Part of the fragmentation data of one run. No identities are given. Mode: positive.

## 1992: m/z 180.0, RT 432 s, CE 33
163.1:100 134.0:94 133.0:91 135.1:31 162.0:24 161.1:21 132.0:14 151.0:11 146.9:5 152.1:5

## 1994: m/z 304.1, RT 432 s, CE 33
287.0:100 198.9:19 286.2:12

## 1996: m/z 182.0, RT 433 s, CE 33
134.0:100 133.0:48 135.0:39 164.0:20 163.2:8 136.0:5

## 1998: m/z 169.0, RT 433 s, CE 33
141.0:100 151.1:45 152.0:18 150.0:14 140.1:10 121.9:5 123.1:4

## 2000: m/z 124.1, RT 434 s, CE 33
107.0:100 124.0:65 67.8:8

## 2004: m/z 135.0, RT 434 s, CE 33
135.0:100 88.9:24 116.8:6 106.9:6 117.8:5 116.0:3 107.8:2 106.0:2 72.9:1

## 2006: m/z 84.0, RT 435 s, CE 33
83.8:100 83.0:2

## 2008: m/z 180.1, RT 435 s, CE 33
134.0:100 133.0:81 163.1:74 135.1:30 161.9:21 160.9:12 132.0:6 151.0:6

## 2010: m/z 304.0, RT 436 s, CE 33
286.9:100 199.1:23 286.3:16

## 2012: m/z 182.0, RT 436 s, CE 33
134.0:100 132.9:47 134.9:37 163.8:33 163.1:8 135.9:5

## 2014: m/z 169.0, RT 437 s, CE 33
141.0:100 151.0:44 150.0:17 152.0:14 140.0:9 123.1:7 122.1:5

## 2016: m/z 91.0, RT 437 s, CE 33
90.9:100 73.0:6

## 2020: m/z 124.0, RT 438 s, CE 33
106.8:100 123.9:65 67.9:8

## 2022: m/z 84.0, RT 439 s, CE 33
83.9:100

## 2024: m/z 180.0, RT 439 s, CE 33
163.0:100 133.9:89 132.9:76 161.9:26 135.0:25 160.9:18 132.0:12 151.1:8 122.9:4 179.9:4

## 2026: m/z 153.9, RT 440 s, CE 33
135.9:100 135.0:22 153.9:5 137.0:4 125.0:4

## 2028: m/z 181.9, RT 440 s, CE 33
133.9:100 132.9:46 135.0:38 163.9:22 163.1:6 135.9:5

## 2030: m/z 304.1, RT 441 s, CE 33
286.9:100 199.1:17

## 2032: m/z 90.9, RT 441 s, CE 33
90.9:100 73.0:6 61.9:2

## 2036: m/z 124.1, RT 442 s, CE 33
106.8:100 124.0:57 67.9:9

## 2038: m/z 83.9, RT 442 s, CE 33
83.9:100 83.0:3

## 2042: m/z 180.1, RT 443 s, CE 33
134.0:100 163.0:72 133.0:67 135.0:26 162.0:16 161.0:10 131.9:8 151.0:5

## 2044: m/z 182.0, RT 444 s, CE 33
134.0:100 133.0:54 135.0:37 163.9:26 163.2:9 136.1:6

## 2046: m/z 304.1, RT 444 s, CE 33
287.0:100 286.3:31 199.2:21

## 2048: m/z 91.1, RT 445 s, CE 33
90.9:100 73.0:3

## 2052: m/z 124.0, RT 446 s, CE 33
107.0:100 123.9:69 67.9:10 106.0:5

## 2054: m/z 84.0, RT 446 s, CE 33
83.9:100 83.0:2

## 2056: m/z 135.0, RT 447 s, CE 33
135.0:100 88.9:22 117.9:5 116.9:5 106.9:5 115.8:3 106.0:1 107.9:1 88.2:1 73.9:1

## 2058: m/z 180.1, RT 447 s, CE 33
133.9:100 163.1:81 133.0:76 135.1:27 162.0:21 160.9:14 132.0:10 151.0:5 152.0:4

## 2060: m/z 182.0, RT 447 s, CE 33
134.0:100 133.0:53 135.0:37 163.9:28 163.1:7 136.1:6

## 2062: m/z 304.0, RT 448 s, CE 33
287.0:100 286.4:27 199.1:24

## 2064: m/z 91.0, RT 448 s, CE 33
90.9:100 73.0:3 61.9:1 74.0:1

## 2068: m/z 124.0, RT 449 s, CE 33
107.0:100 123.9:67 67.8:9 106.1:6

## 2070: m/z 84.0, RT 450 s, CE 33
83.9:100 83.1:2

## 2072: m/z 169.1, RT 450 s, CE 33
141.0:100 151.0:43 152.0:18 150.0:12 140.0:10 123.1:5 122.0:4

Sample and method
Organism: Nicotiana tabacum
Sample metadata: method: LC-MS positive ion mode, Thermo LTQ; material: leaf; strain: White Burley
Title: M-CMV infected Nicotiana tabacum
